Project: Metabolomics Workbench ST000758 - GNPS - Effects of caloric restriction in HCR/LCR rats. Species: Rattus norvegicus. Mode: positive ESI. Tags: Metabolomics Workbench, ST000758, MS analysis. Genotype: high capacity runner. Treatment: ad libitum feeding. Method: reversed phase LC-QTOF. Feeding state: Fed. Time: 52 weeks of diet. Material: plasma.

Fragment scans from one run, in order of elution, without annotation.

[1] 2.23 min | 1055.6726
M/Z: 184.0733 185.0764 506.3618 507.3630 524.3719 525.3758
Abundance: 13.1 1.4 2.0 1.6 100.0 81.9

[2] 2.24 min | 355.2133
M/Z: 56.9685 98.9756 294.2619 295.1948 299.1744 313.2057 331.2165 337.3274 355.2166
Abundance: 1.4 1.7 1.8 100.0 1.1 38.0 2.6 1.3 9.2

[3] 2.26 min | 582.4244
M/Z: 184.0736 506.3614 522.6995 524.3726 582.4256
Abundance: 35.5 3.5 1.0 100.0 10.8

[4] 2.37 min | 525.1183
M/Z: 60.0834 86.0981 87.1010 104.1082 105.1112 125.0002 163.0152 166.0624 184.0735 185.0764 258.1104 259.1135 341.3055 342.3091 447.2882 448.2907 506.3607 507.3643 522.6976
Abundance: 2.6 7.9 2.0 31.4 11.2 12.4 1.3 4.0 100.0 44.8 6.0 2.6 5.7 13.0 1.5 5.9 12.0 85.3 1.0

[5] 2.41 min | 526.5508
M/Z: 60.0832 86.0978 87.1010 104.1082 105.1111 106.1126 125.0003 127.0038 166.0630 184.0740 185.0771 186.0783 258.1122 259.1137 260.1138 341.3058 342.3079 343.3109 449.2941 506.3598 508.3670 524.6870
Abundance: 1.8 5.7 2.1 29.8 11.6 3.3 7.4 1.5 1.9 100.0 49.9 37.1 1.8 1.5 1.6 2.4 3.4 7.8 3.7 3.1 80.3 10.0

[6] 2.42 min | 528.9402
M/Z: 87.1021 104.1070 104.1131 105.1171 107.1110 184.0727 185.0798 186.0734 186.0853 187.0822 342.3198 343.3115 470.3176 510.3589 510.3862 524.3697 525.3674
Abundance: 12.8 4.7 14.0 37.4 14.2 100.0 12.4 40.0 12.5 62.4 25.3 33.8 29.7 30.9 41.3 41.8 62.8

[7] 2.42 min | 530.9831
M/Z: 119.0864 119.1085 131.0075 149.0236 161.0165 235.1487 243.0985 307.1172 341.3166 397.1963 411.1850 428.2794 471.3097 472.3078
Abundance: 100.0 4.5 4.7 6.7 14.0 6.3 2.1 7.2 5.1 11.0 19.6 8.6 96.8 58.6

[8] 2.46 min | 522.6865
M/Z: 86.0969 88.1135 104.1076 124.9996 166.0649 184.0733 256.0958 258.1105 339.2889 435.1620 459.2018 459.2205 477.2282 477.2471 491.7967 492.2971 500.7975 504.3461 504.3836 506.3537 507.3556
Abundance: 4.2 3.0 19.5 3.8 3.1 100.0 5.8 3.7 3.5 8.6 2.5 16.4 9.8 4.5 10.7 8.1 8.7 29.9 2.6 11.1 4.8

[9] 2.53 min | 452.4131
M/Z: 89.0606 133.0858 151.0968 177.1122 195.1225 239.1497 435.3683
Abundance: 15.0 23.8 2.6 6.9 3.8 100.0 41.2

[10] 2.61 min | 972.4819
M/Z: 525.1802 581.2422 635.2607 637.3031 638.3105 654.3304 655.3333 972.4794
Abundance: 3.1 18.8 1.3 100.0 7.1 36.2 2.1 18.9

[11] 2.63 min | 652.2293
M/Z: 125.0013 184.0724 185.0743 186.0786 361.1487 496.3273 524.3716 525.1541 579.2264 581.2299 581.2490 635.2885 637.3005 650.3686
Abundance: 2.4 72.3 7.8 3.5 2.6 3.7 1.8 1.8 8.8 5.3 4.0 100.0 12.1 2.0

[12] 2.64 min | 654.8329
M/Z: 147.1166 239.0462 337.0235 393.0861 413.0551 469.1175 525.1791 526.1822 579.3790 581.2404 582.2459 635.2609 637.3024 638.3087 638.9583 639.3430
Abundance: 1.5 1.8 11.8 12.3 1.1 8.4 30.0 5.6 1.3 79.0 22.2 2.9 100.0 58.3 1.2 2.2

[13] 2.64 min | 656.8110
M/Z: 337.0243 338.0258 339.0287 393.0864 394.0894 395.0908 470.1212 471.1232 525.1791 526.1826 527.1863 581.2427 582.2449 583.2484 584.2517 637.3011 638.3071 639.3107 640.3133 656.8066
Abundance: 1.9 2.1 1.6 1.4 2.2 1.9 1.2 1.7 1.6 5.1 10.6 3.2 12.0 46.8 3.0 7.9 3.7 100.0 9.1 1.6

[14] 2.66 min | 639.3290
M/Z: 337.0251 338.0284 339.0280 393.0851 394.0880 395.0916 470.1176 471.1241 525.1713 526.1864 527.1852 581.2395 582.2435 583.2483 622.3129
Abundance: 3.9 4.1 3.6 3.3 5.2 5.2 1.9 3.2 1.3 10.7 24.6 1.3 24.2 100.0 6.9

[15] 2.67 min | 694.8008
M/Z: 59.0623 147.1164 184.0761 393.0808 505.0966 525.1794 579.5307 581.2381 582.2440 582.2889 634.3931 637.3044 638.2880 638.3148 654.3323 656.2761 656.7855 659.4311 659.5660 665.2653 665.2838 665.7869 676.4565 677.3911 686.2883 686.7945 693.2541 693.2764 694.7994
Abundance: 4.6 1.2 1.4 2.2 1.4 9.3 9.6 40.1 2.2 1.5 2.0 89.9 2.1 4.1 4.9 17.4 3.1 2.1 1.6 1.6 6.7 1.6 2.1 1.6 44.1 6.8 1.1 1.1 100.0

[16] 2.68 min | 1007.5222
M/Z: 88.1120 336.3266 354.3384 369.2972 370.2986 525.1796 581.2419 582.2307 637.3042 638.3092 654.3282 655.3301 659.2826 724.4072 725.4078 735.2607 735.2944 736.2619 737.2776 945.5029 946.5200 947.5117 965.5120 965.5539 977.4284 990.6282 1007.5193
Abundance: 4.2 1.8 4.3 2.3 2.3 1.5 14.2 1.1 100.0 7.5 20.0 2.9 1.9 61.3 6.3 3.5 1.2 2.1 1.9 1.6 1.4 13.0 1.1 1.1 2.0 4.7 14.4

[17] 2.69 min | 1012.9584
M/Z: 376.3194 581.2388 637.3032 638.3120 654.3266 735.2749 736.3989 753.2815 893.2595 971.3032 974.4232 974.9265 974.9760 983.4263 983.9332 1012.9518
Abundance: 3.8 2.9 13.2 1.8 1.2 4.9 1.9 1.4 2.6 1.2 100.0 21.7 1.8 2.1 1.6 30.7

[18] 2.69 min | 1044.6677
M/Z: 195.1223 391.2854 391.3401 408.2979 408.3666 581.2357 637.3033 638.3177 654.3285 735.2802 974.4277 974.9248 975.4216 975.9331 976.4272 984.5324 1005.9251 1014.4515 1027.5570 1044.6559
Abundance: 18.3 2.1 44.2 1.2 100.0 2.7 31.7 1.2 14.1 1.1 3.8 24.8 7.3 6.7 1.8 9.7 1.1 4.9 1.1 13.1

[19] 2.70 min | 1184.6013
M/Z: 119.0851 263.1277 307.1171 397.2018 411.1786 531.2728 548.2968 637.3029 654.3298 1184.5959
Abundance: 2.6 1.4 1.5 5.0 2.4 100.0 11.5 9.7 3.4 44.0

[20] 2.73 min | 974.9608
M/Z: 525.1778 581.2420 582.2436 583.2487 584.2498 637.3035 638.3078 639.3097 640.3134 641.3148 654.3311 655.3340 656.3367 657.3404 658.3369 659.2867 660.2891 966.4461 974.9600
Abundance: 2.3 13.6 6.9 4.6 2.4 100.0 45.0 35.7 16.5 4.9 19.0 11.4 8.7 3.9 1.0 56.4 3.3 3.1 69.4

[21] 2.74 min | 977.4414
M/Z: 581.2311 582.2463 637.3024 638.3091 639.3041 640.3044 654.3370 655.3408 659.2867 660.2906 661.2851 662.3032 664.4178 675.2597 977.4353
Abundance: 1.0 1.6 6.6 4.5 3.5 2.1 1.9 1.6 100.0 8.3 1.4 2.1 6.3 3.1 80.8

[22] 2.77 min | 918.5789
M/Z: 184.0736 282.2812 525.1795 531.2727 538.3828 581.2405 637.3038 858.4784 900.5422 900.5933 900.6224 918.5760
Abundance: 1.3 3.5 3.7 2.2 1.2 25.3 91.8 1.6 1.7 2.4 2.1 100.0

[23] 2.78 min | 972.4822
M/Z: 525.1806 581.2426 637.3050 638.3080 654.3311 655.3389 972.4816
Abundance: 1.5 14.0 100.0 4.9 27.5 1.4 24.2

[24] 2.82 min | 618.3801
M/Z: 88.0772 88.1130 119.0864 263.1282 367.3417 411.1845 531.2738 618.3773
Abundance: 1.7 39.9 1.9 0.5 0.9 0.6 10.7 100.0

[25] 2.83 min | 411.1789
M/Z: 59.0626 115.0775 133.0667 149.0148 149.0263 150.0299 175.0131 184.0756 351.0015 394.2341 411.1841
Abundance: 29.1 17.1 89.1 14.6 17.0 29.3 21.1 10.8 7.5 59.4 100.0

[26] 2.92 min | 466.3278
M/Z: 88.1112 155.0082 239.1507 294.3155 312.3247 392.2929 423.2728 423.2985 431.1014 431.3166 448.3174 449.1508 449.4395 464.4442 464.8209 466.3268
Abundance: 0.8 0.6 0.8 32.2 14.7 5.0 0.8 0.6 0.6 1.9 13.3 1.0 0.6 0.7 1.3 100.0

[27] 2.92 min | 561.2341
M/Z: 104.1067 184.0744 340.1976 356.3188 501.2949 502.3004 559.4304 561.2335
Abundance: 0.6 0.9 0.8 0.8 3.0 10.2 1.0 100.0

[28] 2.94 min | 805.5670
M/Z: 184.0721 427.2922 649.4521 650.4424 688.4543 745.4126 745.5146 769.5557 770.5290 787.5347 788.4724 788.5457 789.3766 802.9781 805.5566
Abundance: 13.3 0.7 3.2 1.3 4.2 0.6 0.5 1.2 11.9 9.7 0.7 15.8 0.6 1.8 100.0

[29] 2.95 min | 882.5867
M/Z: 184.0726 531.2871 660.4020 660.4251 698.4689 756.4733 756.5126 766.4789 768.5200 822.5243 823.5064 828.5546 846.5621 864.4807 864.5687 865.4977 882.5800
Abundance: 11.2 0.6 0.9 1.4 1.4 2.7 0.8 0.8 0.9 0.5 0.5 15.2 30.5 0.7 39.4 1.1 100.0

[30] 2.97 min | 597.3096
M/Z: 59.0629 403.2065 403.2249 450.2462 455.1344 473.1542 537.2830 555.2816 595.4434 597.3066
Abundance: 12.8 1.4 1.1 0.9 10.1 0.6 10.6 1.1 0.7 100.0

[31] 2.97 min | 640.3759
M/Z: 102.1276 110.0590 250.1715 623.2982 640.3760
Abundance: 26.0 1.8 1.8 20.8 100.0

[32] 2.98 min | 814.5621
M/Z: 184.0724 185.0736 459.2768 531.2719 714.4749 778.5168 778.5425 796.5460 811.9116 814.5541
Abundance: 12.5 0.9 0.6 1.2 3.0 0.7 4.3 18.4 0.9 100.0

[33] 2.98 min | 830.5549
M/Z: 184.0723 620.3873 712.4526 794.5342 812.5403 813.5532 827.8499 827.9000 830.5532
Abundance: 11.7 1.3 1.0 4.4 24.8 0.6 0.5 0.7 100.0

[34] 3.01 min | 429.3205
M/Z: 85.0307 88.1149 109.1134 111.1143 119.0843 127.0395 184.0654 267.2663 285.2723 299.2352 327.2101 369.1964 383.3431 411.2828 411.3111 412.3468 429.3253
Abundance: 2.8 7.2 1.6 9.7 3.3 2.6 16.0 21.8 5.2 2.6 24.9 23.5 16.5 18.6 55.8 6.2 100.0

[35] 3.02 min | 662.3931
M/Z: 88.1135 184.0740 520.2668 531.2876 627.4841
Abundance: 100.0 99.3 69.9 7.9 25.6

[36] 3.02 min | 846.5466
M/Z: 184.0728 531.2759 634.4070 646.4111 690.4217 702.4360 784.5604 792.5211 810.5051 810.5345 828.5406 828.6083 829.5160 846.5466
Abundance: 13.7 1.1 1.3 3.4 0.8 1.3 1.0 0.6 0.6 2.4 14.7 0.6 0.6 100.0

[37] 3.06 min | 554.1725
M/Z: 207.0354 223.0630 225.0438 266.9977 268.9790 281.0504 285.0104 297.0830 299.0636 341.0149 341.0325 355.0702 371.1013 419.1799 420.1860 445.1180 519.1391 537.1509 554.1727
Abundance: 3.7 25.0 3.7 13.9 2.3 19.1 2.4 5.8 4.1 2.1 2.0 63.9 100.0 5.7 9.2 3.4 4.1 9.1 15.5

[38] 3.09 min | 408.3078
M/Z: 57.0745 71.0885 81.0205 89.0631 94.0284 113.1319 121.0279 133.0885 136.0756 149.0232 150.0902 151.0983 164.1065 167.0318 178.1240 192.1337 195.1216 206.1502 220.1732 221.1763 222.1815 236.1552 248.1708 249.1683 250.1766 261.1504 266.1735 279.1608 294.1721 362.2935 362.3137 373.3192 391.2845 391.3417 406.2932 408.3070
Abundance: 2.6 4.5 10.9 2.0 2.6 2.6 2.3 1.4 5.0 100.0 1.7 3.1 6.1 24.5 3.5 3.0 7.9 10.0 2.1 48.7 2.7 1.6 7.3 5.1 61.2 6.2 24.4 10.0 2.4 2.0 13.3 6.5 51.8 7.7 22.9 96.6

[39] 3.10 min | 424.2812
M/Z: 88.1110 89.0622 117.0741 125.0005 129.1272 133.0876 149.0235 167.0329 184.0701 222.1259 237.1462 239.1478 252.9857 256.1292 266.1440 312.1972 323.2280 325.2869 341.2375 364.2081 368.2631 383.2423 383.2593 407.2271 407.2535 407.3392 407.3505 422.2697 424.2834
Abundance: 1.1 2.2 5.0 3.9 3.9 11.7 15.4 3.0 21.8 8.6 26.0 56.6 7.3 3.7 2.8 19.7 57.3 2.1 34.4 8.8 36.4 13.5 4.5 4.6 9.3 16.9 4.6 23.6 100.0

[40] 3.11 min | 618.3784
M/Z: 88.0774 88.1134 157.0832 263.1219 367.3432 369.3414 380.3362 383.3290 397.2073 464.2842 478.3260 531.2676 531.2946 558.3994 583.3995 601.4025 618.3766
Abundance: 12.0 42.6 3.1 5.4 4.8 9.6 3.3 4.9 3.3 3.6 7.3 12.4 7.7 7.9 8.1 8.2 100.0
